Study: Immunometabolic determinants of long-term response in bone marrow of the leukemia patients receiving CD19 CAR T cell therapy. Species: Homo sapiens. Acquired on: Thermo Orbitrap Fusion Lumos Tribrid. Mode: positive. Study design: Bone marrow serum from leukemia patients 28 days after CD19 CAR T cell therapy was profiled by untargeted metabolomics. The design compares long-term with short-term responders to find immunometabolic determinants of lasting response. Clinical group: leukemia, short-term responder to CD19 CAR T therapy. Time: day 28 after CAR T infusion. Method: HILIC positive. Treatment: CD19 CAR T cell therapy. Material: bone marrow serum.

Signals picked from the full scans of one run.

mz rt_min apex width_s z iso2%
290.1462 9.40 5.2e5 4 - -
146.0924 9.40 3.6e5 6 - -
284.1219 9.40 1.8e5 3 - -
262.1400 9.41 8.5e5 4 - -
118.0862 9.41 6.2e5 4 - -
232.1406 9.41 2.5e5 4 - -
362.1308 9.41 2.5e5 2 - -
139.9879 9.42 4.9e5 9 - -
184.0734 9.42 4.0e5 12 - -
342.0165 9.42 3.5e5 5 - -
157.0607 9.42 2.6e5 16 - -
157.0738 9.42 1.7e5 12 - -
124.0869 9.43 7.9e5 6 1 -
106.0862 9.43 5.8e5 2 - -
194.1175 9.43 2.8e5 26 - -
151.9834 9.43 2.2e5 4 - -
120.0112 9.43 2.2e5 4 - -
128.0706 9.43 2.0e5 16 - -
175.0534 9.43 1.9e5 21 - -
122.0269 9.43 1.7e5 4 - -
163.1077 9.44 4.2e5 4 - -
586.0331 9.44 2.9e5 5 - -
279.1553 9.44 2.3e5 5 - -
196.0097 9.44 2.1e5 6 - -
147.0765 9.45 5.8e5 11 - -
284.9952 9.46 7.9e5 8 1 9
125.1073 9.46 6.7e5 12 - -
130.0499 9.47 4.4e5 14 - -
307.1251 9.47 4.1e5 2 - -
399.1449 9.47 1.8e5 7 1 -
196.0717 9.47 1.7e5 14 - -
118.0862 9.48 5.9e5 4 - -
186.0986 9.48 1.7e5 6 - -
130.0862 9.49 8.8e5 5 - -
392.0558 9.49 7.9e5 2 1 -
83.0603 9.51 7.9e5 12 - -
427.0953 9.51 6.8e5 3 1 -
141.9833 9.52 2.2e5 23 - -
186.9953 9.52 2.1e5 13 - -
449.0772 9.52 1.8e5 3 - -
